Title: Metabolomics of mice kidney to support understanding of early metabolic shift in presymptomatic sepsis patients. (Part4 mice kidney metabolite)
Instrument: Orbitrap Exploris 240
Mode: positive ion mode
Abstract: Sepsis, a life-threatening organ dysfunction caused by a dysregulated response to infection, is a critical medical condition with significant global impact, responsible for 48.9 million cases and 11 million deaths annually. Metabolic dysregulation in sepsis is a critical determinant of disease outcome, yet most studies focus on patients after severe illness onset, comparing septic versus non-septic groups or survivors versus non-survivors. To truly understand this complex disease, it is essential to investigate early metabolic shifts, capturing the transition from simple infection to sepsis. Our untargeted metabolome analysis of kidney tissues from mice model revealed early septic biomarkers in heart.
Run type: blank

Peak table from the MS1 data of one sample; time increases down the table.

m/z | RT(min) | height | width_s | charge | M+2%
149.961 | 5.29 | 8.4e4 | 129 | - | -
149.081 | 5.29 | 7.4e4 | 48 | - | -
238.099 | 5.29 | 7.3e4 | 343 | - | -
294.920 | 5.29 | 2.8e4 | 81 | - | -
152.057 | 5.30 | 9.4e4 | 7 | - | -
103.979 | 5.30 | 4.2e4 | 148 | - | -
184.060 | 5.30 | 3.2e4 | 14 | - | -
111.055 | 5.30 | 3.0e4 | 87 | - | -
173.029 | 5.32 | 3.6e4 | 64 | - | -
122.096 | 5.33 | 8.8e4 | 9 | - | -
115.075 | 5.34 | 4.8e4 | 33 | - | -
167.972 | 5.35 | 2.7e4 | 67 | - | -
114.066 | 5.36 | 1.4e5 | 28 | - | -
175.096 | 5.36 | 2.7e4 | 46 | - | -
149.023 | 5.36 | 2.6e4 | 82 | - | -
250.144 | 5.38 | 2.8e5 | 7 | 1 | -
236.072 | 5.38 | 4.1e4 | 56 | - | -
115.037 | 5.39 | 5.9e4 | 44 | - | -
132.138 | 5.39 | 4.7e4 | 11 | - | -
276.108 | 5.40 | 1.5e5 | 10 | 1 | -
186.076 | 5.40 | 3.2e4 | 13 | - | -
247.115 | 5.41 | 4.3e4 | 6 | - | -
90.977 | 5.41 | 2.5e4 | 36 | - | -
268.104 | 5.42 | 3.8e5 | 7 | 1 | -
248.901 | 5.42 | 4.5e4 | 84 | - | -
145.967 | 5.42 | 2.6e4 | 64 | - | -
130.032 | 5.42 | 2.4e4 | 244 | - | -
314.850 | 5.44 | 6.1e4 | 74 | - | -
181.987 | 5.44 | 4.0e4 | 58 | - | -
138.128 | 5.44 | 4.0e4 | 21 | - | -
90.091 | 5.44 | 2.9e4 | 87 | - | -
109.101 | 5.44 | 2.8e4 | 244 | - | -
185.092 | 5.44 | 2.5e4 | 10 | - | -
85.065 | 5.44 | 2.4e4 | 33 | - | -
281.912 | 5.45 | 4.9e4 | 58 | - | -
517.779 | 5.45 | 3.4e4 | 39 | - | -
481.817 | 5.45 | 2.6e4 | 43 | - | -
136.062 | 5.46 | 1.0e5 | 8 | - | -
149.972 | 5.46 | 3.4e4 | 58 | - | -
116.107 | 5.46 | 2.9e4 | 40 | - | -
460.780 | 5.46 | 2.6e4 | 63 | - | -
278.889 | 5.47 | 4.3e4 | 35 | - | -
282.170 | 5.47 | 3.9e4 | 5 | - | -
83.085 | 5.47 | 3.8e4 | 244 | - | -
281.248 | 5.47 | 2.7e4 | 58 | - | -
88.112 | 5.47 | 2.7e4 | 44 | - | -
252.109 | 5.48 | 3.6e5 | 6 | - | -
239.149 | 5.48 | 2.5e5 | 3 | - | -
256.175 | 5.48 | 1.7e5 | 3 | - | -
142.086 | 5.48 | 2.6e4 | 30 | - | -
291.064 | 5.51 | 1.4e5 | 3 | - | -
264.033 | 5.51 | 4.9e4 | 5 | - | -
468.164 | 5.51 | 4.3e4 | 3 | - | -
145.953 | 5.51 | 2.9e4 | 17 | - | -
801.362 | 5.52 | 4.8e5 | 3 | - | -
138.093 | 5.52 | 4.2e5 | 3 | - | -
175.134 | 5.52 | 4.2e5 | 3 | - | -
479.763 | 5.52 | 4.1e5 | 2 | - | -
812.352 | 5.52 | 3.9e5 | 2 | - | -
679.852 | 5.52 | 3.5e5 | 2 | - | -
793.375 | 5.52 | 3.2e5 | 3 | 2 | -
698.325 | 5.52 | 3.1e5 | 2 | 2 | -
623.256 | 5.52 | 3.1e5 | 3 | 1 | -
973.483 | 5.52 | 2.9e5 | 3 | 1 | -
604.277 | 5.52 | 2.4e5 | 3 | - | -
628.734 | 5.52 | 2.2e5 | 3 | - | -
687.835 | 5.52 | 2.1e5 | 3 | - | -
400.178 | 5.52 | 2.1e5 | 3 | - | -
129.128 | 5.52 | 2.1e5 | 3 | - | -
822.344 | 5.52 | 2.0e5 | 3 | 2 | -
113.087 | 5.52 | 1.9e5 | 3 | - | -
446.182 | 5.52 | 1.8e5 | 3 | - | -
821.348 | 5.52 | 1.6e5 | 2 | - | -
108.086 | 5.52 | 1.4e5 | 3 | - | -
155.097 | 5.52 | 1.4e5 | 3 | - | -
603.776 | 5.52 | 1.3e5 | 2 | - | -
674.239 | 5.52 | 1.3e5 | 3 | - | -
385.213 | 5.52 | 1.2e5 | 3 | - | -
258.089 | 5.52 | 1.2e5 | 4 | - | -
315.064 | 5.52 | 1.1e5 | 3 | - | -
112.081 | 5.52 | 1.1e5 | 2 | - | -
212.092 | 5.52 | 1.1e5 | 3 | - | -
447.189 | 5.52 | 1.1e5 | 3 | - | -
82.071 | 5.52 | 6.9e4 | 3 | - | -
305.080 | 5.52 | 6.6e4 | 4 | - | -
98.098 | 5.52 | 6.5e4 | 3 | - | -
154.123 | 5.52 | 5.9e4 | 23 | - | -
537.131 | 5.52 | 5.5e4 | 3 | - | -
396.247 | 5.52 | 4.8e4 | 3 | - | -
406.012 | 5.52 | 4.1e4 | 5 | - | -
611.761 | 5.53 | 4.1e5 | 3 | - | -
595.288 | 5.53 | 3.9e5 | 3 | - | -
195.112 | 5.53 | 3.2e5 | 3 | - | -
611.261 | 5.53 | 3.2e5 | 3 | - | -
745.429 | 5.53 | 2.7e5 | 3 | - | -
679.348 | 5.53 | 2.3e5 | 3 | - | -
815.356 | 5.53 | 2.3e5 | 3 | - | -
136.081 | 5.53 | 2.1e5 | 3 | - | -
423.167 | 5.53 | 1.9e5 | 3 | - | -
622.754 | 5.53 | 1.7e5 | 3 | - | -
823.845 | 5.53 | 1.5e5 | 3 | - | -
218.100 | 5.53 | 1.5e5 | 3 | - | -
627.733 | 5.53 | 1.3e5 | 3 | - | -
156.126 | 5.53 | 1.3e5 | 3 | - | -
437.162 | 5.53 | 1.2e5 | 3 | - | -
273.055 | 5.53 | 1.2e5 | 4 | - | -
296.043 | 5.53 | 9.2e4 | 5 | - | -
391.997 | 5.53 | 8.6e4 | 5 | - | -
272.066 | 5.53 | 7.3e4 | 4 | - | -
907.900 | 5.53 | 7.3e4 | 3 | - | -
696.222 | 5.53 | 6.5e4 | 3 | - | -
521.724 | 5.53 | 4.3e4 | 4 | - | -
405.004 | 5.53 | 4.0e4 | 4 | - | -
172.124 | 5.54 | 2.1e5 | 3 | - | -
519.917 | 5.54 | 6.4e4 | 6 | - | -
265.080 | 5.56 | 1.2e5 | 3 | - | -
252.144 | 5.56 | 5.6e4 | 93 | - | -
268.104 | 5.56 | 4.0e4 | 4 | - | -
98.060 | 5.56 | 3.4e4 | 79 | - | -
178.123 | 5.56 | 3.3e4 | 14 | - | -
272.258 | 5.56 | 2.4e4 | 53 | - | -
208.133 | 5.57 | 3.1e5 | 4 | 1 | -
209.102 | 5.57 | 2.3e5 | 4 | - | -
231.084 | 5.57 | 8.0e4 | 3 | - | -
163.096 | 5.57 | 6.7e4 | 3 | - | -
119.090 | 5.57 | 6.4e4 | 93 | - | -
127.050 | 5.57 | 5.7e4 | 7 | - | -
191.091 | 5.57 | 4.8e4 | 3 | - | -
247.115 | 5.58 | 8.0e4 | 3 | - | -
112.050 | 5.58 | 2.7e4 | 65 | - | -
226.134 | 5.60 | 2.6e4 | 45 | - | -
241.155 | 5.61 | 5.0e4 | 6 | - | -
142.165 | 5.61 | 2.8e4 | 64 | - | -
222.149 | 5.62 | 2.2e5 | 5 | 1 | -
223.144 | 5.62 | 2.6e4 | 4 | - | -
264.159 | 5.63 | 1.2e5 | 4 | - | -
238.144 | 5.63 | 3.9e4 | 82 | - | -
273.095 | 5.63 | 2.4e4 | 5 | - | -
100.076 | 5.66 | 1.8e5 | 112 | - | -
136.112 | 5.66 | 7.0e4 | 15 | - | -
128.143 | 5.66 | 4.8e4 | 7 | - | -
470.812 | 5.66 | 3.1e4 | 41 | - | -
330.170 | 5.66 | 2.7e4 | 6 | - | -
302.196 | 5.67 | 1.1e5 | 3 | - | -
363.790 | 5.67 | 4.4e4 | 51 | - | -
133.086 | 5.68 | 4.8e5 | 4 | 1 | -
177.112 | 5.68 | 2.1e5 | 4 | - | -
217.105 | 5.68 | 1.9e5 | 4 | - | -
224.123 | 5.68 | 5.6e4 | 9 | - | -
212.149 | 5.68 | 5.3e4 | 4 | - | -
281.899 | 5.68 | 5.2e4 | 45 | - | -
431.819 | 5.68 | 4.8e4 | 24 | - | -
467.801 | 5.68 | 3.5e4 | 36 | - | -
381.801 | 5.68 | 3.4e4 | 44 | - | -
137.970 | 5.69 | 5.1e4 | 50 | - | -
263.197 | 5.70 | 2.7e4 | 5 | - | -
318.191 | 5.72 | 9.9e4 | 3 | - | -
173.029 | 5.72 | 3.6e4 | 48 | - | -
273.094 | 5.73 | 2.9e4 | 4 | - | -
233.102 | 5.73 | 2.9e4 | 6 | - | -
250.144 | 5.74 | 8.2e4 | 9 | - | -
300.202 | 5.75 | 3.4e5 | 3 | - | -
283.175 | 5.75 | 1.8e5 | 4 | - | -
179.091 | 5.75 | 4.5e4 | 6 | - | -
73.028 | 5.75 | 4.5e4 | 30 | - | -
263.889 | 5.78 | 1.2e5 | 102 | - | -
149.972 | 5.78 | 4.1e4 | 82 | - | -
484.828 | 5.79 | 5.3e4 | 33 | - | -
485.811 | 5.79 | 4.7e4 | 39 | - | -
265.889 | 5.79 | 3.4e4 | 75 | - | -
269.160 | 5.80 | 4.4e5 | 5 | 1 | -
220.133 | 5.80 | 4.9e4 | 12 | - | -
286.186 | 5.80 | 4.7e4 | 5 | - | -
291.142 | 5.80 | 4.3e4 | 4 | - | -
318.792 | 5.80 | 3.7e4 | 75 | - | -
173.165 | 5.80 | 3.3e4 | 3 | - | -
149.081 | 5.80 | 3.3e4 | 86 | - | -
114.066 | 5.81 | 1.4e5 | 26 | - | -
202.107 | 5.81 | 2.4e4 | 14 | - | -
91.039 | 5.82 | 5.3e4 | 3 | - | -
228.121 | 5.82 | 3.0e4 | 4 | - | -
190.964 | 5.82 | 2.9e4 | 4 | - | -
206.139 | 5.84 | 1.7e5 | 6 | 1 | -
233.102 | 5.84 | 2.5e4 | 4 | - | -
165.112 | 5.85 | 7.0e4 | 6 | - | -
181.072 | 5.86 | 3.9e4 | 4 | - | -
181.987 | 5.87 | 4.3e4 | 49 | - | -
122.974 | 5.87 | 3.7e4 | 49 | - | -
517.778 | 5.87 | 3.6e4 | 48 | - | -
158.081 | 5.87 | 2.4e4 | 26 | - | -
252.109 | 5.88 | 1.6e5 | 4 | - | -
422.804 | 5.88 | 3.1e4 | 75 | - | -
262.878 | 5.88 | 2.6e4 | 57 | - | -
90.948 | 5.88 | 2.5e4 | 44 | - | -
312.181 | 5.89 | 4.2e4 | 3 | - | -
310.165 | 5.89 | 2.4e4 | 3 | - | -
269.159 | 5.92 | 3.8e5 | 4 | - | -
270.155 | 5.92 | 1.5e5 | 4 | - | -
235.118 | 5.92 | 4.4e4 | 4 | - | -
495.741 | 5.92 | 2.7e4 | 50 | - | -
